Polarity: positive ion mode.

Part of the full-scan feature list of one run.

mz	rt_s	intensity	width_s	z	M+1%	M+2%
698.263	449	4.1e0	12	-	-	-
211.929	450	4.1e0	9	-	-	-
100.958	451	1.7e1	35	-	-	-
252.857	451	8.1e0	15	-	-	-
158.003	452	1.3e1	11	-	-	-
281.057	452	8.1e0	10	-	-	-
102.007	452	5.1e0	6	-	-	-
100.400	452	4.1e0	10	-	-	-
102.508	453	1.4e1	27	-	-	-
187.991	453	6.1e0	8	-	-	-
223.066	453	5.1e0	11	-	-	-
243.886	454	1.8e1	26	-	-	-
185.925	454	1.5e1	9	-	-	-
223.986	454	1.3e1	23	-	-	-
184.926	454	1.3e1	8	-	-	-
239.892	455	8.1e0	9	-	-	-
195.922	455	8.1e0	6	-	-	-
406.783	455	4.1e0	8	-	-	-
181.924	456	1.3e1	16	-	-	-
149.940	456	1.2e1	13	-	-	-
155.008	456	7.1e0	12	-	-	-
156.988	457	1.7e1	7	-	-	-
109.513	457	6.1e0	7	-	-	-
100.932	457	3.6e0	8	-	-	-
267.900	458	1.9e1	10	-	-	-
142.956	458	1.1e1	14	-	-	-
293.882	458	9.1e0	9	-	-	-
153.962	459	1.8e1	14	-	-	-
142.964	459	1.2e1	9	-	-	-
100.152	459	5.6e0	7	-	-	-
109.969	460	1.6e1	20	-	-	-
126.966	460	1.3e1	28	-	-	-
102.011	461	6.9e0	12	-	-	-
285.909	461	4.4e0	6	-	-	-
135.971	462	2.0e1	14	-	-	-
254.854	462	6.1e0	9	-	-	-
116.974	463	1.1e1	10	-	-	-
446.766	463	4.8e0	10	-	-	-
256.857	464	5.1e0	5	-	-	-
110.950	464	4.9e0	4	-	-	-
